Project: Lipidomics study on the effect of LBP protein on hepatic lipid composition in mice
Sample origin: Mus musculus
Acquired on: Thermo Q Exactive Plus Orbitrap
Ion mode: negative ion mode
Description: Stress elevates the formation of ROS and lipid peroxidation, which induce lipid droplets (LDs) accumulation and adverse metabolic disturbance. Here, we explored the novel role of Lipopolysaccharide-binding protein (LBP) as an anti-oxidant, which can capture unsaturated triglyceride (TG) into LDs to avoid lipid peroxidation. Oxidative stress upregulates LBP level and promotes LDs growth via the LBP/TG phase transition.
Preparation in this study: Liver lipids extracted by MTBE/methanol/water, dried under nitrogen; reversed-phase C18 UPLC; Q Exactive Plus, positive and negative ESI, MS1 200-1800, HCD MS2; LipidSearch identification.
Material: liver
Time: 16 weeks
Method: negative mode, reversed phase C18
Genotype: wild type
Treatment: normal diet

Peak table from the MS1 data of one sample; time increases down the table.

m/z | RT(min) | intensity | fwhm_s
834.5465 | 5.99 | 8.8e4 | 13
443.2986 | 5.99 | 5.8e4 | 7
672.7940 | 5.99 | 3.7e4 | 25
780.8211 | 5.99 | 3.4e4 | 16
478.8483 | 5.99 | 3.3e4 | 13
406.8779 | 5.99 | 3.3e4 | 55
231.0029 | 5.99 | 3.3e4 | 24
429.8740 | 6.01 | 3.4e4 | 46
412.8494 | 6.01 | 3.3e4 | 33
468.8321 | 6.03 | 4.2e4 | 98
384.8724 | 6.06 | 8.0e4 | 87
452.8449 | 6.06 | 5.9e4 | 16
673.3897 | 6.08 | 1.6e5 | 7
809.3630 | 6.08 | 5.0e4 | 7
214.9497 | 6.08 | 5.0e4 | 96
734.8247 | 6.08 | 4.9e4 | 23
791.4824 | 6.08 | 4.8e4 | 8
229.1792 | 6.08 | 3.3e4 | 21
741.3768 | 6.10 | 7.5e4 | 7
228.7970 | 6.10 | 7.3e4 | 7
216.0173 | 6.10 | 3.5e4 | 35
718.8514 | 6.12 | 7.7e4 | 40
818.5510 | 6.12 | 6.0e4 | 7
452.8602 | 6.12 | 5.6e4 | 60
207.1009 | 6.12 | 3.4e4 | 114
841.4983 | 6.17 | 1.6e5 | 7
588.8205 | 6.17 | 3.8e4 | 15
325.8599 | 6.17 | 3.8e4 | 37
304.0006 | 6.17 | 3.6e4 | 96
301.5445 | 6.19 | 3.6e4 | 8
264.9328 | 6.19 | 3.3e4 | 20
582.8774 | 6.21 | 2.1e5 | 127
520.8477 | 6.21 | 5.0e4 | 87
527.3916 | 6.21 | 4.5e4 | 48
570.8421 | 6.21 | 3.9e4 | 20
396.8892 | 6.23 | 5.3e4 | 28
520.8318 | 6.23 | 4.1e4 | 32
283.2623 | 6.26 | 1.0e5 | 9
400.9066 | 6.26 | 9.0e4 | 137
588.8340 | 6.26 | 4.7e4 | 12
